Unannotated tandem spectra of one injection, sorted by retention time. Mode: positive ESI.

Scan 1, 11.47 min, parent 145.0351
62.9296 12; 67.8891 3; 87.0674 3; 93.0372 5; 96.9817 3; 103.9558 14; 104.0091 4; 112.9856 3; 121.9664 100; 122.0195 69; 124.9739 3; 131.1192 3; 145.0352 5

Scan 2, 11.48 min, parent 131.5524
73.0103 2; 75.9210 2; 78.9996 25; 88.0047 100; 97.0099 10; 100.0143 3; 111.0207 6; 115.9642 15; 116.9721 4

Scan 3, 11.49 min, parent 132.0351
62.9764 2; 78.9996 16; 79.0184 4; 79.9973 15; 88.0048 100; 89.0025 66; 91.0090 4; 97.0101 15; 98.0076 9; 100.0143 9; 111.0206 7; 112.0182 3; 115.9645 15; 117.9597 11; 122.0192 5

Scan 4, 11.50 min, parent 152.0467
69.9941 4; 78.9995 22; 79.0185 10; 88.0048 100; 91.0092 2; 97.0100 14; 100.0144 8; 111.0206 42; 115.9643 11; 116.9721 2; 129.0196 3; 133.9748 8; 138.9801 9

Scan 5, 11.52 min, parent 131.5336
69.9943 2; 78.9995 25; 88.0048 100; 97.0099 8; 111.0207 3; 115.9645 14; 116.9720 4

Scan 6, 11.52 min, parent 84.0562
56.0502 54; 84.0561 100

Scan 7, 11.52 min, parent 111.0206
78.9995 32; 88.0048 100; 97.0100 9

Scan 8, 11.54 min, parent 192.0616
68.9829 3; 72.0451 4; 82.0142 6; 86.9934 4; 96.9957 2; 100.0248 7; 109.9791 3; 110.0091 33; 118.9842 2; 123.9643 6; 128.0195 100; 146.0300 11; 151.0354 15; 169.0347 4

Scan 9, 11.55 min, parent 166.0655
84.0120 39; 102.0223 100; 115.9644 8; 120.0328 20; 125.0382 17; 142.9671 60; 143.0488 6

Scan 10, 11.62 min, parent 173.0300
80.9931 3; 89.9402 5; 99.0035 5; 104.0089 7; 109.1015 3; 122.0194 39; 125.9613 3; 128.9509 7; 130.9665 9; 131.9302 3; 131.9667 3; 132.0037 38; 145.0355 4; 148.9770 11; 149.9406 4; 149.9780 7; 150.0143 100; 173.0302 11

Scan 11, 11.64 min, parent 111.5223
56.9655 3; 78.9995 19; 79.9972 13; 88.0048 100; 89.0025 72; 91.0063 3; 97.0099 8; 98.0077 8

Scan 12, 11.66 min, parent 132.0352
78.9996 20; 79.0185 5; 79.9973 13; 88.0048 100; 89.0026 87; 97.0101 15; 98.0077 16; 100.0145 4; 100.9991 3; 111.0205 8; 112.0184 5; 115.9642 14; 116.9725 3; 117.9599 11; 118.9677 3

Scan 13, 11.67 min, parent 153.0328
70.9919 3; 78.9997 2; 79.9973 19; 88.0048 13; 89.0025 100; 91.0091 4; 98.0077 13; 100.0109 2; 100.0143 15; 101.0122 7; 111.0205 3; 111.9686 3; 112.0183 40; 115.9643 3; 117.9598 11; 130.0171 8; 135.9701 7; 140.9754 8

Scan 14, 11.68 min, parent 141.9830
52.0768 4; 59.9309 15; 100.9572 12; 103.1123 4; 118.9676 100; 128.9629 5; 133.9838 3; 141.9835 13

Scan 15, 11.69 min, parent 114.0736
50.0786 3; 62.0245 35; 71.0298 100; 72.9377 9; 73.0474 10; 81.9964 26; 90.0011 4; 90.9482 3; 91.0014 31; 91.0579 10; 94.0453 6; 96.0812 4; 97.0650 5; 100.0060 3

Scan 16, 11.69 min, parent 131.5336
57.0825 2; 78.9996 31; 79.0185 5; 88.0048 100; 97.0100 10; 111.0209 3; 115.9645 14; 129.9694 2

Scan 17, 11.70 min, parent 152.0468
69.9942 3; 78.9995 19; 79.0185 11; 88.0048 100; 91.0090 4; 97.0100 14; 100.0144 7; 111.0206 45; 115.9643 12; 116.9721 2; 129.0199 2; 133.9748 9; 138.9801 9

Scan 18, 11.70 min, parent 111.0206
56.9652 2; 78.9996 42; 88.0048 100; 97.0100 7

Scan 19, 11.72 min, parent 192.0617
68.9828 3; 78.9852 2; 82.0145 6; 86.9934 4; 96.9958 4; 100.0247 6; 110.0091 30; 118.9841 4; 123.9645 6; 128.0195 100; 146.0299 8; 151.0355 16; 151.1118 3; 169.0347 4

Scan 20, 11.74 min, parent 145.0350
62.9297 11; 68.8816 2; 75.0267 3; 75.9063 2; 103.9560 14; 104.0090 3; 121.9665 100; 122.0195 38; 131.9621 3; 145.0352 7

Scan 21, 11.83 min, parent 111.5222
56.9654 3; 78.9996 21; 79.9973 16; 80.0348 3; 88.0048 100; 89.0025 81; 97.0102 14; 98.0076 7

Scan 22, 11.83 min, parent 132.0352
78.9995 28; 79.0183 6; 79.9973 10; 88.0048 100; 89.0025 68; 91.0092 2; 97.0100 16; 98.0079 10; 100.0109 3; 100.0142 8; 111.0205 8; 112.0183 8; 115.9645 17; 116.9723 4; 117.9596 8; 118.9674 3; 122.0195 4

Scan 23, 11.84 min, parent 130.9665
76.0021 2; 78.9995 16; 79.0184 5; 88.0048 100; 89.9402 2; 97.0100 17; 108.0232 3; 111.0206 10; 115.9643 10; 116.9721 2; 126.9720 3

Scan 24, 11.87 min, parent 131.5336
62.9547 2; 78.9995 27; 79.0186 4; 88.0048 100; 97.0101 10; 115.9643 18; 116.9726 2; 124.1569 2; 129.8592 3

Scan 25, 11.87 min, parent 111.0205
67.5105 5; 75.5274 2; 76.5158 3; 78.9996 22; 79.4984 6; 88.0048 100; 88.5036 6; 88.5064 3; 90.5072 4; 97.0098 11; 99.5127 11; 108.1517 2

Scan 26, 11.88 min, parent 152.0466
69.9942 4; 78.9995 24; 79.0184 10; 88.0048 100; 91.0091 3; 97.0100 14; 100.0144 8; 111.0206 46; 115.9643 13; 116.9721 3; 129.0199 2; 133.9747 9; 138.9800 10

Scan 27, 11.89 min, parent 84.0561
56.0501 65; 84.0562 100

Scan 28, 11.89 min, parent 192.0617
68.9828 3; 72.0451 3; 82.0143 7; 86.9934 3; 96.9956 5; 100.0248 8; 110.0090 29; 118.9843 2; 123.9647 6; 128.0195 100; 146.0298 12; 151.0352 14; 166.9874 2; 169.0346 5

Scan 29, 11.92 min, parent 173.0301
89.9402 9; 99.0037 6; 104.0090 7; 105.9352 3; 107.9507 4; 113.9640 3; 122.0195 41; 128.9510 10; 130.9666 9; 131.9300 3; 131.9666 3; 131.9701 3; 132.0038 38; 148.9771 13; 149.9408 3; 149.9781 8; 150.0143 100; 173.0302 12

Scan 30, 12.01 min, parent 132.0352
78.9996 19; 79.0185 4; 79.9974 13; 85.0255 2; 88.0048 100; 89.0025 84; 91.0092 4; 97.0100 15; 98.0077 12; 100.0144 7; 111.0206 8; 112.0184 5; 115.9644 12; 116.9721 4; 117.9598 8; 118.9676 3

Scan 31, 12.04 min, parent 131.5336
72.9877 2; 78.9995 24; 79.0184 5; 86.8846 2; 88.0048 100; 97.0098 7; 111.0204 5; 115.9645 13; 116.9720 3

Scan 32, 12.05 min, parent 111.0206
56.9188 2; 60.9960 2; 78.9996 32; 79.0186 5; 83.9628 2; 88.0048 100; 97.0099 10

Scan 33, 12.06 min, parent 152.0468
69.9941 3; 78.9995 21; 79.0184 11; 88.0048 100; 91.0090 4; 97.0100 13; 100.0143 7; 111.0206 46; 115.9643 12; 116.9720 2; 129.0200 2; 133.9748 7; 138.9801 8

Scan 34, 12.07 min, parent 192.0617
68.9827 3; 82.0143 7; 86.9932 3; 96.9956 5; 100.0248 7; 110.0090 30; 123.9646 8; 128.0195 100; 146.0298 11; 146.9801 2; 150.0220 2; 151.0354 14; 169.0343 4

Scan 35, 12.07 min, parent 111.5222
78.9996 17; 79.0184 2; 79.9973 14; 88.0048 100; 89.0025 52; 97.0101 10; 98.0076 6

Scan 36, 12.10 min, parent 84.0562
56.0502 72; 73.0238 8; 84.0562 100

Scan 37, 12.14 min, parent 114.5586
62.0245 40; 68.8869 3; 69.0705 5; 71.0297 100; 80.0349 5; 81.9963 8; 82.9949 19; 83.0382 3; 91.0014 14; 91.0581 3; 92.0003 5; 94.0455 4

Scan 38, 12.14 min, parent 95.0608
54.0179 3; 62.0244 3; 63.0233 38; 67.0549 4; 71.0297 10; 72.0285 100; 81.0338 3; 83.0379 3; 84.0118 2

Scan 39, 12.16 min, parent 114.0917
62.0245 33; 71.0298 100; 72.9377 9; 73.0474 11; 79.0549 4; 81.0794 3; 81.9964 26; 91.0015 40; 91.0578 11; 94.0457 6; 100.0065 4; 114.0917 70

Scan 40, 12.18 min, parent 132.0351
78.9995 14; 79.0186 4; 79.9973 12; 88.0048 100; 89.0025 63; 90.0045 3; 91.0095 2; 97.0100 15; 98.0077 13; 100.0145 7; 106.0152 2; 111.0206 11; 112.0182 6; 115.9643 16; 116.9721 3; 117.9598 9

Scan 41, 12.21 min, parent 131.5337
78.9996 20; 79.0184 8; 80.8826 3; 88.0048 100; 97.0098 10; 100.0142 5; 105.0070 3; 111.0206 4; 115.9645 18; 116.9719 5

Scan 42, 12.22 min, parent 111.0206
60.0450 2; 63.0276 3; 78.9996 40; 79.9935 3; 88.0048 100; 97.0099 8

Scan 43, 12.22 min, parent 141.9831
59.9309 16; 61.9000 3; 100.9571 10; 118.9677 100; 141.9832 14

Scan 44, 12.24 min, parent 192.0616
68.9828 5; 72.0452 2; 82.0143 8; 86.9934 4; 96.9957 6; 100.0248 8; 110.0091 35; 118.9841 3; 123.9647 6; 128.0195 100; 146.0300 11; 150.0221 3; 151.0244 3; 151.0354 16; 169.0348 3

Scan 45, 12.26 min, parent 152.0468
69.9942 3; 78.9995 21; 79.0184 10; 88.0048 100; 91.0090 3; 97.0100 14; 100.0143 8; 111.0206 49; 115.9643 14; 129.0198 2; 133.9747 9; 138.9800 9

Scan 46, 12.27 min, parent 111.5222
78.9996 22; 79.9973 12; 88.0048 100; 89.0025 66; 91.0064 3; 97.0102 10; 98.0078 10

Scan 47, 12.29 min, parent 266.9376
57.0706 4; 81.0704 4; 83.0862 5; 95.0862 4; 156.8903 6; 174.9006 8; 184.8847 13; 185.1287 24; 192.9111 7; 194.1338 100; 202.8954 36; 203.1390 90; 212.1438 15; 220.9061 63; 225.9120 5; 226.1548 9; 238.9167 8; 243.9221 11

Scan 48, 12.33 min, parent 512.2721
70.0607 6; 143.0941 6; 166.9457 11; 194.9408 100; 212.9509 26; 217.0386 8; 217.9567 66; 235.9671 13; 258.1741 7; 258.9833 8; 265.9051 6; 277.2213 6; 295.3370 7; 377.8853 6; 509.5688 6

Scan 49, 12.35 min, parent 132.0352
78.9996 21; 79.0182 3; 79.9973 10; 88.0048 100; 89.0025 66; 91.0090 4; 97.0099 14; 98.0076 9; 100.0144 7; 111.0207 6; 112.0182 3; 115.9644 11; 116.9718 5; 117.9596 7; 118.9678 2

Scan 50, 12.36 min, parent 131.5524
69.9941 2; 78.9995 24; 79.0184 6; 88.0048 100; 97.0100 12; 100.0144 4; 111.0204 5; 115.9644 16

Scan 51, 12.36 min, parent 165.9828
60.9830 4; 79.1015 4; 83.9303 6; 84.0119 42; 96.8602 4; 102.0224 73; 115.9644 10; 120.0327 16; 121.9870 12; 124.9563 5; 125.0379 19; 130.9923 9; 142.9669 100; 143.0480 6; 165.9829 15

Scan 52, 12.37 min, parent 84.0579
56.0502 52; 84.0562 100

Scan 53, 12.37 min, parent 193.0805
71.0611 7; 82.0143 3; 107.9601 15; 110.0091 4; 111.0097 8; 128.0193 13; 129.0197 26; 151.9496 7; 152.0361 5; 175.1480 4; 193.0804 100

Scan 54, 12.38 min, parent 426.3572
60.9079 4; 65.9532 4; 130.0500 4; 141.0506 5; 149.0449 51; 167.0554 100; 173.9041 5; 241.7505 5; 273.7178 5; 275.8219 4; 276.0110 4; 325.2170 4; 346.8446 4; 387.2384 5; 407.3170 4

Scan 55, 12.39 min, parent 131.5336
56.0858 3; 69.9870 3; 78.9996 33; 88.0048 100; 97.0098 6; 100.0144 3; 115.9643 18; 116.9722 5; 119.0130 3

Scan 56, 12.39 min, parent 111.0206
78.9995 37; 88.0048 100; 97.0101 8

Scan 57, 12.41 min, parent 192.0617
68.9828 3; 72.0449 4; 82.0144 5; 86.9932 3; 96.9955 4; 100.0249 7; 105.0035 3; 110.0090 34; 118.9843 4; 123.9646 6; 128.0195 100; 146.0298 10; 150.0218 2; 151.0354 19; 169.0346 4

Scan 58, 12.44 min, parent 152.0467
69.9942 4; 78.9995 25; 79.0185 10; 88.0048 100; 91.0091 4; 97.0100 14; 100.0144 9; 111.0206 51; 115.9644 13; 116.9722 2; 129.0200 2; 133.9748 8; 138.9801 10

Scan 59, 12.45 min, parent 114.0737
58.0281 3; 62.0245 46; 71.0297 100; 72.9378 16; 73.0475 13; 79.0548 5; 80.0349 5; 81.9964 25; 82.0143 4; 90.9482 4; 91.0014 30; 91.0579 14; 94.0456 7; 100.0063 10

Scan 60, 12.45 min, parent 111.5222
56.9655 2; 78.9995 21; 79.9973 16; 88.0048 100; 89.0025 77; 97.0100 9; 98.0076 9; 100.0115 2

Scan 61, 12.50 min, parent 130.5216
66.9972 10; 76.0022 32; 77.9993 11; 85.0074 100; 87.0047 22; 89.9404 16; 97.0171 14; 107.9508 15; 108.0232 44; 125.9608 10; 126.9722 61

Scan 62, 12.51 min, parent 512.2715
90.1212 6; 133.0785 6; 166.9458 17; 194.9408 100; 205.9683 8; 212.9508 30; 217.9565 86; 219.9851 6; 234.0003 9; 235.9675 15; 258.9831 11; 373.9841 6

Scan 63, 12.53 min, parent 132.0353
78.9995 19; 79.0184 6; 79.9971 10; 88.0048 100; 89.0025 68; 97.0099 10; 98.0078 8; 100.0144 8; 111.0206 6; 112.0181 3; 115.9644 13; 116.9722 4; 117.9597 7

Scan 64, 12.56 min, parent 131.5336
50.0399 3; 78.9996 37; 79.0185 5; 81.9715 3; 86.1052 3; 88.0048 100; 97.0100 11; 100.0141 5; 111.0206 9; 115.9645 16; 116.9719 4

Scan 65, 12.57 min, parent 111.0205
77.9990 3; 78.9995 29; 88.0048 100; 97.0099 7; 97.0487 2

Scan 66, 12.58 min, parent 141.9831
59.9309 10; 94.0535 4; 100.9571 12; 111.0429 5; 118.9676 100; 141.9832 17

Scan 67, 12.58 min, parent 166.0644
63.8891 3; 84.0118 25; 102.0223 47; 115.9641 9; 120.0326 12; 121.9868 4; 124.0872 3; 124.9563 5; 125.0378 12; 142.9670 100

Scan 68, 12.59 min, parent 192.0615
68.9828 3; 72.0449 3; 82.0143 6; 86.9932 3; 96.9954 4; 100.0246 7; 110.0089 32; 118.9841 4; 123.9647 5; 128.0194 100; 146.0299 12; 150.0215 3; 151.0352 15; 169.0343 4

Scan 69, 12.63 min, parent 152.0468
69.9942 5; 78.9995 21; 79.0184 10; 88.0048 100; 91.0089 3; 97.0100 13; 100.0143 8; 111.0206 56; 115.9643 14; 116.9722 2; 133.9747 9; 138.9800 10

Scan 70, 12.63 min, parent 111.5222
78.9995 24; 79.9973 12; 88.0048 100; 89.0025 75; 91.0065 3; 97.0100 12; 98.0077 10; 100.0115 4

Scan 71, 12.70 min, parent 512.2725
87.9162 5; 109.9830 5; 137.0581 5; 166.9460 10; 194.1044 5; 194.9407 78; 205.9689 6; 212.9511 19; 215.9328 16; 217.9566 100; 219.9844 6; 220.1115 6; 235.9672 12; 258.9825 7; 358.9860 6

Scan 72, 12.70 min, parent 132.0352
78.9995 13; 79.0185 2; 79.9972 9; 88.0048 100; 89.0025 68; 97.0099 15; 98.0076 11; 100.0144 6; 111.0206 6; 112.0185 4; 115.9645 14; 116.9722 5; 117.9599 10

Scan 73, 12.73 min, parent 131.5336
78.9996 30; 88.0048 100; 97.0101 13; 105.0231 3; 111.0206 7; 111.8788 3; 115.9646 14; 116.9721 4; 124.0990 3

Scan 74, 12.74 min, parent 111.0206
52.0740 2; 56.9656 3; 78.9996 33; 87.0046 3; 88.0048 100; 97.0100 11

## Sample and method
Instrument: Q Exactive
Run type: blank
Method: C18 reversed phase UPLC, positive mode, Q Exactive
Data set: Massive Cotton pos gutcontent faeces
